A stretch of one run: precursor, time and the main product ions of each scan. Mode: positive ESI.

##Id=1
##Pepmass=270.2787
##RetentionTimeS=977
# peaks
58.0659 44%
124.0846 32%
135.1154 22%
228.1250 44%
254.2498 37%
255.2363 10%
270.2759 100%

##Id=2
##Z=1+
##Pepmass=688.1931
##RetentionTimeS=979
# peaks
149.0439 23%
152.0468 12%
199.1262 32%
225.0689 23%
281.0525 50%
282.0504 12%
283.0667 22%
297.0820 14%
298.0815 22%
341.0167 44%
355.0717 92%
357.0672 30%
358.7430 14%
372.1027 36%
429.0900 100%
430.0873 38%
431.0882 79%
432.0822 19%
447.1219 11%
476.0005 12%
505.1014 11%
520.9594 14%
537.8413 14%
563.0805 12%
565.0663 11%
638.1102 10%
653.1179 23%
655.1218 11%

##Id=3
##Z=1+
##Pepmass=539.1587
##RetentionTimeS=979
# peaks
87.0460 6%
203.1252 5%
223.0614 7%
225.0582 10%
238.2238 2%
256.2668 22%
267.1258 3%
282.2834 10%
284.2608 15%
286.2825 13%
296.3009 8%
298.3062 3%
312.3042 4%
360.0078 5%
417.1743 11%
492.0429 6%
499.2811 9%
505.4119 4%
539.1628 100%

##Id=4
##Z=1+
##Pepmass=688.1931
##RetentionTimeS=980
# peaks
73.0464 26%
133.0851 7%
147.0654 8%
162.1188 11%
221.0837 10%
223.0623 29%
224.0656 7%
281.0495 48%
282.0504 14%
283.0469 9%
298.0805 6%
341.0158 24%
342.0207 13%
355.0688 100%
356.0689 43%
357.0685 26%
371.1026 34%
372.1020 21%
373.0976 15%
415.0336 6%
429.0891 71%
430.0899 33%
431.0834 30%
432.0952 6%
445.1178 9%
549.0201 9%
637.0915 7%
654.1216 6%

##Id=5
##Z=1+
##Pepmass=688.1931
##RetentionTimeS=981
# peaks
73.0469 100%
74.0462 19%
147.0649 17%
148.0679 4%
149.0613 8%
207.0316 20%
209.0293 5%
221.0819 5%
223.0620 23%
266.9991 39%
267.0459 4%
267.9992 5%
268.9926 13%
270.0009 6%
281.0497 48%
281.8855 4%
282.0505 13%
284.0541 4%
326.9653 6%
341.0183 50%
342.0168 11%
343.0121 16%
344.0139 3%
355.0680 47%
356.0688 20%
358.0631 8%
415.0436 6%
647.3629 7%

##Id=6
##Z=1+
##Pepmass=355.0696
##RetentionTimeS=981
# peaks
73.0289 15%
73.0471 100%
74.0452 11%
112.0858 19%
134.0701 16%
145.0618 10%
178.9625 6%
193.9765 1%
195.9587 8%
201.1010 4%
224.9304 12%
244.1290 2%
250.9692 6%

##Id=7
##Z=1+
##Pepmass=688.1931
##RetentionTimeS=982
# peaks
73.0470 100%
74.0466 13%
133.0107 6%
133.0858 7%
147.0651 18%
148.0616 7%
149.0585 8%
206.0780 9%
207.0331 8%
209.0466 10%
223.0623 53%
224.0636 7%
266.9993 49%
267.9998 17%
268.9956 7%
281.0516 48%
282.0544 9%
283.0494 20%
326.9648 7%
327.9639 6%
341.0179 48%
342.0197 20%
343.0129 15%
355.0685 68%
356.0694 15%
357.0618 12%
400.9843 8%
403.2904 8%

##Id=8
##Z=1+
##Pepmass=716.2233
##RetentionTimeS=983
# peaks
89.0592 100%
177.1091 62%
281.0546 74%
361.2839 48%
397.2916 18%
423.3926 13%
431.2295 19%
448.1705 23%
520.9635 12%
540.3952 61%
583.3635 38%
594.9387 7%
639.0782 54%
640.9036 25%

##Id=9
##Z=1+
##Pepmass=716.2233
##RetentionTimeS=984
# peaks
73.0467 50%
81.0697 43%
89.0687 8%
99.0462 23%
127.0745 100%
195.1115 67%
327.9679 31%
363.1719 38%
406.0372 11%
643.0338 10%

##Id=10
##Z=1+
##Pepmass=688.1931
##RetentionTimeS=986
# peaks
73.0470 14%
221.0839 9%
223.0638 24%
281.0504 26%
282.0542 8%
283.0481 16%
297.0830 10%
341.0182 36%
343.0150 8%
355.0694 100%
356.0682 69%
357.0496 13%
357.0665 16%
358.0665 9%
371.1012 64%
372.1016 23%
415.0333 25%
416.0344 10%
417.0320 9%
429.0881 82%
430.0877 61%
431.0853 24%
445.1178 18%
446.1155 14%
489.0533 7%
492.0469 8%
637.0905 10%
654.1221 12%

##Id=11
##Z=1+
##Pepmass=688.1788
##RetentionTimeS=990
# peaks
71.0857 14%
73.0470 100%
75.0418 7%
147.0653 54%
155.1337 14%
207.0327 26%
209.0462 19%
223.0642 38%
224.0612 15%
265.0224 8%
267.0021 9%
268.9958 9%
281.0501 35%
282.0501 16%
283.0479 7%
326.9639 13%
341.0179 19%
342.0212 12%
343.0191 6%
355.0708 37%
357.0645 13%
365.2815 9%
400.9759 6%
402.9802 11%
416.0330 12%
462.9454 11%
524.9469 9%
582.9089 9%

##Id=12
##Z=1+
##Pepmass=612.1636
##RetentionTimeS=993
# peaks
85.1016 98%
89.0611 24%
113.1300 35%
133.0838 100%
147.0607 6%
173.1156 100%
177.1110 31%
254.1938 11%
299.0770 11%
309.1875 51%
326.9635 11%
400.9826 62%
402.9750 19%
412.7632 5%
451.2339 24%
568.3482 14%
595.4759 87%

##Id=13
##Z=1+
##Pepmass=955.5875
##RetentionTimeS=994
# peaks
97.0995 5%
237.2444 2%
249.1340 11%
355.0664 17%
361.1678 6%
780.0056 3%
860.4143 3%
878.6538 2%
909.9327 6%
955.5841 100%

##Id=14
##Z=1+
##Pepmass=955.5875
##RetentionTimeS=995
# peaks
80.0502 2%
115.9984 11%
484.2439 2%
638.0835 2%
706.6548 3%
755.6237 1%
834.4776 5%
861.6686 3%
876.6396 3%
891.5364 10%
911.5695 2%
955.5872 100%

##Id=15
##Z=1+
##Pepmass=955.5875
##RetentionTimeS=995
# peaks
353.2068 6%
353.2271 2%
356.2420 13%
533.3716 3%
662.4052 6%
872.5048 2%
899.6888 5%
955.5891 100%

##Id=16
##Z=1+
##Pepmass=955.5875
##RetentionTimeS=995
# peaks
73.0645 7%
74.0457 9%
141.0909 20%
150.0646 17%
197.1318 5%
219.1728 27%
293.9465 10%
310.1497 4%
365.8360 28%
399.2121 11%
444.2360 1%
459.2131 5%
551.6145 5%
677.3984 1%
872.4953 10%
955.5887 100%

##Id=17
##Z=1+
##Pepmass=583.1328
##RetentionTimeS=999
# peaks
73.0466 66%
89.0581 44%
147.0652 26%
148.0662 26%
149.0441 12%
221.0868 15%
223.0609 100%
224.0615 17%
267.0360 54%
281.0487 63%
283.0463 36%
297.0952 27%
327.0322 14%
341.0167 87%
342.0138 20%
343.0118 87%
343.0578 16%
355.0720 35%
400.9871 18%
401.9858 31%
416.0383 18%
474.0249 16%
474.9978 31%
475.9982 31%
476.9956 25%
489.0555 12%
563.0712 14%
565.0642 16%

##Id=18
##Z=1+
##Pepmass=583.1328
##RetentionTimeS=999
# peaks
58.9916 4%
59.0229 12%
73.0469 100%
85.0999 6%
89.0606 14%
143.1259 5%
147.0649 11%
148.0653 7%
149.0463 5%
207.0321 40%
208.0311 8%
223.0632 45%
225.0416 4%
250.9698 5%
255.7419 3%
266.9958 17%
267.0347 14%
281.0476 60%
282.0605 4%
283.2608 7%
311.2914 36%
324.9830 6%
341.0223 8%
386.9461 6%
400.9810 31%
438.9126 5%
473.2518 11%
504.4283 6%

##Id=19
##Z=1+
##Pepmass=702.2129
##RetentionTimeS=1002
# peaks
73.0470 100%
74.0481 6%
147.0654 18%
148.0651 3%
149.0439 6%
150.0441 3%
151.0435 3%
207.0319 32%
209.0296 3%
223.0629 46%
224.0645 11%
225.0606 3%
266.9985 52%
268.0002 12%
268.9975 8%
281.0503 54%
282.0520 14%
283.0471 7%
327.9641 2%
341.0173 57%
342.0182 19%
343.0171 13%
344.0164 3%
355.0688 64%
356.0700 26%
357.0659 21%
371.1018 3%
429.0877 7%

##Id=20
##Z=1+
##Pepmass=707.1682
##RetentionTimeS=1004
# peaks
73.0482 11%
90.0610 7%
131.0809 4%
149.0607 5%
207.0308 2%
209.0277 4%
211.0259 4%
222.9736 3%
223.0674 7%
224.0698 6%
240.0845 3%
266.9996 5%
269.9989 4%
270.9936 3%
281.0479 5%
284.0545 11%
340.0572 2%
343.0212 10%
344.0146 4%
345.0090 11%
346.0059 5%
358.0755 2%
359.0645 6%
360.0657 20%
444.3755 2%
485.1109 4%
543.3153 2%
707.1667 100%

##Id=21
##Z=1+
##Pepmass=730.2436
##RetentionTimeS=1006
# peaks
59.0484 100%
59.0902 1%
64.9762 9%
73.0647 13%
74.0314 17%
89.0608 16%
115.0752 19%
184.0702 9%
211.1459 18%
223.0650 10%
266.9997 12%
268.7515 6%
281.0460 18%
282.0505 24%
327.2097 18%
327.9589 19%
327.9827 5%
446.2246 7%
505.3361 17%
563.3693 5%
577.4234 6%

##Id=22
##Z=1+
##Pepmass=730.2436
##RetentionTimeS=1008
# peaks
59.0480 100%
74.0500 72%
89.0611 69%
114.0893 30%
130.1571 45%
133.8324 5%
234.1954 33%
254.1072 72%
341.0623 5%
520.5045 36%
569.9068 32%
596.3260 24%

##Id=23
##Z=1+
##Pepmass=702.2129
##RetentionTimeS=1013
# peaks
73.0462 100%
89.0606 30%
123.0248 13%
151.0417 19%
211.1439 23%
223.0611 44%
266.9990 53%
267.9944 5%
268.9940 32%
274.1096 33%
281.0485 75%
282.0474 13%
283.0536 24%
326.9653 30%
341.0190 37%
343.0094 20%
355.0721 34%
355.9497 6%
356.0692 13%
357.0656 89%
373.0990 40%
405.2233 18%
416.0321 17%
429.0897 46%
441.3131 19%
446.9395 11%
461.4501 6%
463.9471 26%

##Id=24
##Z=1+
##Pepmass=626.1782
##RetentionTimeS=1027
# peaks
59.0482 52%
89.0579 100%
133.8887 20%
209.0483 40%
223.0649 35%
268.0001 43%
283.0479 33%
297.9423 28%
298.0880 90%
299.3125 34%
342.2455 44%
360.3361 23%
372.2271 53%
382.3246 29%
398.2506 9%
411.3876 74%
415.0043 23%
461.0456 27%
503.0384 66%
550.3582 74%

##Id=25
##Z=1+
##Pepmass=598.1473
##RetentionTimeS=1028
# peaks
73.0470 38%
147.0653 39%
223.0637 75%
224.0634 14%
225.0583 15%
266.9967 8%
281.0509 100%
282.0515 16%
283.0492 19%
297.0816 73%
298.0823 18%
341.0179 53%
341.0546 22%
342.0149 26%
342.0552 18%
343.0136 10%
343.0486 9%
355.0694 52%
356.0689 40%
357.0649 13%
371.1017 10%
400.9846 9%
475.0020 28%
476.0027 13%
476.9990 8%
563.0682 10%
564.0731 10%
565.0739 7%

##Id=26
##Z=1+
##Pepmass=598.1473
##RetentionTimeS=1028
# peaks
64.9760 3%
73.0471 100%
74.0467 14%
133.0506 2%
133.0866 5%
147.0656 32%
149.0602 3%
207.0316 55%
208.0318 12%
221.0858 4%
223.0642 28%
225.0598 4%
248.9857 5%
266.9982 29%
267.9994 14%
268.0308 2%
281.0511 70%
282.0526 19%
283.0483 8%
324.9859 2%
341.0184 10%
341.0487 5%
342.0533 5%
343.0145 7%
355.0671 13%
356.0701 11%
385.1981 3%
400.9857 6%

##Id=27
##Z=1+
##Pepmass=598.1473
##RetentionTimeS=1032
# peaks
59.0484 35%
73.0467 19%
80.0546 26%
89.0577 21%
147.0658 25%
212.2087 10%
223.0672 57%
224.0661 27%
266.9969 8%
268.0278 19%
281.0517 100%
282.0547 8%
297.0814 52%
299.0831 10%
341.0156 28%
341.0520 19%
342.0556 27%
355.0687 30%
356.0699 18%
371.0958 10%
374.9872 10%
387.0013 18%
400.9812 25%
475.0059 20%
489.0616 23%
491.0474 10%
503.3109 9%
566.0802 8%

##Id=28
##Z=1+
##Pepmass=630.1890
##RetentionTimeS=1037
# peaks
59.0477 5%
69.0691 6%
73.0468 100%
74.0500 7%
104.1084 5%
121.1000 11%
133.0847 7%
147.0677 12%
207.0319 67%
208.0386 15%
209.0311 9%
223.0630 22%
224.0686 11%
226.0591 6%
250.9675 12%
265.0174 5%
266.9977 63%
268.0000 35%
281.0508 47%
282.0496 24%
283.0460 18%
327.9671 11%
339.0339 7%
341.0239 4%
343.0096 4%
355.0721 17%
356.0664 16%
401.0094 9%

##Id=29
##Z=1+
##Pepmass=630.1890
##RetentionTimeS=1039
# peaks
71.0858 23%
207.0313 15%
223.0632 59%
224.0628 13%
281.0492 16%
284.0468 11%
297.0816 10%
299.0779 6%
326.9642 15%
327.0019 6%
329.2115 4%
355.0671 100%
356.0691 29%
357.0646 14%
358.0712 18%
359.0696 7%
371.1028 71%
372.0972 23%
373.0984 20%
375.0892 13%
429.0905 10%
445.1161 11%
446.9743 15%
460.9884 9%
476.0002 5%
505.0327 7%
521.0206 6%
613.4568 12%

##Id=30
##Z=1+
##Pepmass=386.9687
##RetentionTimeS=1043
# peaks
73.0451 3%
89.0602 10%
104.0432 15%
133.0850 19%
235.8336 1%
298.2965 7%
346.1335 5%
368.3853 2%
374.9271 6%
386.9702 100%

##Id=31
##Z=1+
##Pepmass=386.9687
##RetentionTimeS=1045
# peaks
73.0466 1%
89.0627 7%
90.0638 3%
133.0865 11%
146.1151 4%
159.0791 5%
177.1079 6%
197.0785 8%
279.2259 2%
298.3104 6%
326.9656 6%
371.9346 13%
386.9681 100%

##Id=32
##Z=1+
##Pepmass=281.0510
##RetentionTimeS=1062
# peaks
69.0328 2%
73.0463 11%
74.0479 5%
89.0609 2%
106.0724 1%
107.0848 2%
113.0376 1%
133.0862 2%
153.0297 1%
192.9782 2%
193.9786 1%
205.0155 1%
223.0513 1%
248.9877 11%
249.9878 4%
251.9895 2%
265.0186 53%
266.0175 11%
267.0163 6%
272.3187 1%
281.0508 100%

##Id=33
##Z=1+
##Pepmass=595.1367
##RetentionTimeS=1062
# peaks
73.0481 1%
74.0462 2%
147.0648 4%
207.0308 1%
223.0628 57%
224.0649 9%
225.0586 5%
267.0001 6%
281.0504 72%
282.0516 29%
283.0477 15%
284.0494 3%
289.1852 2%
297.0823 28%
298.0815 2%
299.0797 3%
300.0772 2%
330.2461 1%
355.0688 100%
356.0698 35%
357.0682 15%
358.0727 2%
371.0998 8%
372.1006 5%
400.9858 1%
461.9896 2%
509.8965 1%
517.0471 2%

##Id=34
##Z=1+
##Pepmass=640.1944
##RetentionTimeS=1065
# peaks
64.9761 17%
148.0695 5%
163.0569 30%
207.0706 9%
223.0657 11%
225.0422 23%
281.0515 14%
282.0480 32%
297.0806 35%
326.9641 7%
327.0383 8%
341.0159 10%
341.0435 11%
355.0687 100%
356.0680 13%
371.0143 6%
371.0995 57%
372.0975 26%
373.1001 7%
399.2365 16%
401.0204 15%
429.0845 6%
446.1160 8%
460.9515 13%
475.0022 5%
596.5332 15%
624.0731 27%
640.1880 19%

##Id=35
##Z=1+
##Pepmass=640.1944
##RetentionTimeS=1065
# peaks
73.0472 100%
74.0206 7%
87.0425 24%
146.9850 20%
163.0757 10%
209.0353 14%
223.0639 63%
223.0961 8%
226.0701 12%
237.0787 10%
253.1938 10%
267.0002 20%
281.0506 74%
282.0489 7%
311.2967 13%
326.9643 35%
347.3027 5%
355.0685 20%
357.0723 16%
388.9706 13%
400.9820 17%
460.9662 5%
494.9028 12%
497.0669 14%
519.9344 11%
520.9573 10%
561.2499 10%
566.8415 6%

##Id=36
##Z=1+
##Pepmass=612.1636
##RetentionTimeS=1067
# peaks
73.0471 12%
207.0310 9%
223.0627 77%
223.1949 3%
224.0647 24%
225.0582 11%
226.0595 7%
266.0161 4%
281.0506 97%
282.0524 20%
283.0491 4%
284.0428 6%
284.0671 4%
297.0824 68%
298.0821 20%
299.0827 12%
311.0995 3%
355.0685 100%
356.0695 44%
357.0676 34%
358.0646 6%
371.1017 29%
372.1003 7%
373.0978 21%
476.0053 4%
547.5421 4%
595.1343 3%
612.1577 4%

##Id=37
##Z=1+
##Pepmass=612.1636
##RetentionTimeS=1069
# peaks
73.0290 7%
73.0467 6%
117.0892 3%
130.1567 4%
223.0631 44%
224.0428 12%
224.0638 13%
226.0665 4%
229.1581 4%
280.9768 5%
281.0485 100%
282.0494 12%
283.0486 17%
283.2602 4%
297.0812 53%
298.0849 8%
299.0758 8%
355.0682 69%
356.0711 27%
357.0677 12%
358.0641 5%
371.1011 24%
372.0942 7%
373.1058 2%
477.0005 5%
564.0681 3%
595.1614 7%
612.1591 5%

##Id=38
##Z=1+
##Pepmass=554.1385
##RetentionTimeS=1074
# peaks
59.0501 4%
73.0469 44%
74.0503 7%
141.1140 18%
194.9959 6%
252.9833 12%
254.9983 12%
266.8610 5%
301.2703 10%
326.9653 25%
358.9338 13%
372.9562 9%
373.9559 6%
386.9682 100%
387.9700 26%
388.9662 18%
389.9657 13%
390.9685 4%
432.9948 43%
433.9912 26%
434.9904 23%
435.9897 18%
446.9733 31%
447.9724 21%
448.9680 4%
449.9679 9%
450.9718 4%
456.2319 5%

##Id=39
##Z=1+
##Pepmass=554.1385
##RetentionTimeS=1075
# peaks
73.0471 100%
74.0441 13%
75.0444 15%
112.0831 9%
119.0334 25%
120.0330 4%
121.0137 10%
133.0494 7%
141.1124 8%
147.1177 10%
197.9970 8%
265.0223 6%
268.1941 3%
280.1215 14%
312.9490 8%
358.9404 9%
359.9386 12%
360.9370 8%
372.9529 59%
373.9565 19%
374.9495 10%
375.9636 4%
386.9663 48%
387.9684 52%
388.4774 3%
388.9714 12%
430.9309 5%
549.4374 4%

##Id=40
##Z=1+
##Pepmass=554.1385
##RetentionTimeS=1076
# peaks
73.0477 65%
74.0480 5%
133.0881 4%
135.0620 11%
141.1147 3%
254.9804 5%
257.0030 4%
358.9441 10%
372.9563 34%
373.9624 3%
374.9529 8%
375.9589 11%
386.9735 100%
387.4353 3%
387.9749 42%
388.9724 45%
431.9570 4%
432.9965 66%
433.9936 38%
434.9968 32%
435.9934 9%
444.9542 6%
446.9748 27%
447.9824 17%
448.9729 33%
449.9727 4%
495.1797 5%
495.9375 8%

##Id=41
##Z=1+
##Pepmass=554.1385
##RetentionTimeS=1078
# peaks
73.0468 75%
74.0466 8%
133.0842 7%
155.1020 9%
238.9665 6%
252.9827 8%
311.2894 9%
327.9708 7%
328.2960 4%
372.9541 17%
373.9899 4%
375.9506 5%
386.9677 100%
387.9704 51%
388.9655 38%
389.9663 14%
432.9935 79%
433.2527 5%
433.9937 37%
434.9903 26%
435.9919 10%
445.9561 7%
446.9732 28%
447.2950 7%
447.9700 40%
448.9751 19%
454.3280 4%
537.9733 10%

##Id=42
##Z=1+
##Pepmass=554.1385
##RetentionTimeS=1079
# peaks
73.0469 54%
74.0474 3%
91.0752 4%
141.1128 3%
199.1277 12%
213.0041 5%
297.0492 3%
301.2743 3%
360.9396 5%
372.9551 21%
373.9540 4%
374.9480 13%
386.9686 100%
387.3281 3%
387.9675 55%
388.0738 2%
388.9680 18%
389.9702 7%
432.9907 35%
433.9919 27%
434.9914 30%
435.9908 8%
436.9873 2%
437.1530 2%
446.9713 46%
447.9662 16%
448.9676 18%
534.9699 2%

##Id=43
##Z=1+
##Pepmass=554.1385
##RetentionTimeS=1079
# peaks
73.0470 100%
74.0530 4%
75.0447 11%
98.0714 7%
119.0318 6%
133.0990 7%
137.1290 5%
148.1089 8%
192.9783 5%
252.9827 7%
298.9270 4%
312.9491 28%
313.9513 5%
326.9674 7%
327.9654 9%
356.9189 7%
357.9244 5%
358.9333 7%
359.9353 4%
360.9308 5%
370.9385 44%
371.9376 31%
372.9495 34%
374.9540 3%
384.9554 10%
386.9718 6%
387.9646 6%
388.9656 5%

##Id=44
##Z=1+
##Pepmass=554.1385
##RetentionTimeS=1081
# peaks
59.0309 11%
73.0473 100%
105.0320 17%
107.9669 8%
141.1131 8%
213.0084 5%
226.1792 7%
254.9756 3%
282.2779 11%
313.9448 3%
326.2607 4%
327.9827 3%
358.9348 12%
372.9521 58%
386.9677 90%
387.9709 19%
388.9689 21%
403.3159 16%
432.3550 5%
432.9919 93%
433.9936 19%
434.9905 20%
435.9860 11%
446.9698 56%
448.9724 11%
449.9706 12%
456.2401 13%
482.2988 11%

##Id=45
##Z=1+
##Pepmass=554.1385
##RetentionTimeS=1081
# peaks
58.0239 8%
59.0314 14%
70.0403 15%
73.0463 100%
85.0764 28%
119.0325 21%
120.0329 20%
133.0486 11%
135.1059 6%
141.1163 8%
255.9823 7%
313.9508 9%
326.9644 26%
327.9669 20%
328.9634 13%
343.9010 10%
356.9219 58%
357.3651 7%
357.9212 16%
358.9362 11%
360.8979 9%
370.9400 35%
371.9349 15%
372.9523 32%
373.9537 33%
384.9512 26%
385.9549 8%
386.9706 11%

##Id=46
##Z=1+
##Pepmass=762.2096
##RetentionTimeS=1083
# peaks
223.0643 47%
281.0493 21%
283.0477 18%
297.0832 27%
341.0192 8%
355.0701 100%
356.0738 32%
357.0665 24%
371.0985 49%
372.1032 27%
373.0979 9%
374.1008 9%
415.0325 12%
416.0372 14%
429.0875 38%
430.0887 17%
431.0840 24%
432.0634 9%
445.1169 15%
446.1217 13%
447.1186 7%
490.0568 11%
491.0461 8%
503.1099 18%
504.1026 11%
505.0980 16%
579.0926 12%
581.0947 7%

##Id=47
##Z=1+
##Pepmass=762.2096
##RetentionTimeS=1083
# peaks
73.0469 100%
74.0498 14%
133.0870 7%
147.0655 38%
148.0707 11%
207.0323 37%
209.0110 10%
222.0865 8%
223.0632 58%
266.9984 20%
267.9966 9%
281.0504 86%
282.0535 19%
283.0531 13%
327.9643 9%
341.0170 37%
342.0177 42%
355.0699 51%
356.0680 34%
357.0674 32%
371.0983 9%
400.9843 11%
402.9816 8%
407.1922 10%
415.0363 11%
418.0295 15%
429.0839 21%
520.9576 7%

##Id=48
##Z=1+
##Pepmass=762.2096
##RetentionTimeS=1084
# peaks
73.0470 8%
221.0820 9%
222.0801 6%
223.0639 16%
224.0632 9%
281.0503 47%
283.0551 15%
297.0818 7%
341.0210 10%
355.0694 100%
356.0721 11%
357.0662 20%
371.0995 42%
372.1008 28%
373.1003 13%
429.0891 40%
430.0922 12%
431.0852 16%
432.0877 6%
445.1181 10%
446.1242 12%
447.1161 8%
503.1051 18%
504.1088 12%
505.0996 10%
508.0778 6%
727.1346 9%
729.1442 6%

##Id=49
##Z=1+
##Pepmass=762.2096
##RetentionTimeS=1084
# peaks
73.0470 100%
75.0444 11%
147.0645 21%
149.0439 9%
207.0321 22%
208.0318 8%
223.0632 19%
224.0673 12%
225.0609 11%
266.9966 42%
268.0002 9%
281.0504 63%
282.0528 11%
283.0458 10%
326.9799 7%
341.0172 31%
342.0207 13%
345.0062 5%
355.0707 68%
356.0723 33%
357.0675 16%
371.1028 6%
400.9823 21%
401.9832 5%
415.0340 12%
416.0332 8%
417.0332 6%
520.9520 6%

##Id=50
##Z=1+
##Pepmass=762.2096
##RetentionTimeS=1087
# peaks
73.0469 100%
74.0496 9%
133.0490 11%
147.0659 16%
185.0776 9%
207.0309 21%
221.0823 8%
223.0612 13%
224.0674 12%
266.9990 45%
281.0508 78%
281.1000 7%
282.0508 19%
283.0564 9%
296.0982 14%
341.0178 47%
342.0205 35%
343.0148 21%
344.0142 12%
355.0703 88%
356.0690 37%
357.0663 29%
372.1007 13%
400.9870 17%
401.9878 13%
415.0366 10%
429.0865 18%
431.0855 10%

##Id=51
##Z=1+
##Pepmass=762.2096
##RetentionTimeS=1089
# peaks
73.0469 100%
133.0855 9%
147.0641 22%
148.0657 6%
149.0445 8%
177.1131 4%
207.0323 12%
209.0473 7%
223.0634 23%
225.0599 6%
266.9991 26%
268.0000 18%
268.9972 4%
281.0509 64%
282.0503 22%
284.0432 6%
341.0147 21%
342.0178 8%
343.0124 10%
355.0691 68%
356.0687 25%
358.0639 5%
400.9822 6%
415.0374 11%
429.0869 14%
431.0821 9%
461.9448 4%
477.9963 5%

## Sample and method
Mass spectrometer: 6545 Q-TOF LC/MS
Study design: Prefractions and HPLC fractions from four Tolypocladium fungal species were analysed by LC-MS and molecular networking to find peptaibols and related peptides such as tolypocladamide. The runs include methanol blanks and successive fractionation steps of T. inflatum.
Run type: blank
Data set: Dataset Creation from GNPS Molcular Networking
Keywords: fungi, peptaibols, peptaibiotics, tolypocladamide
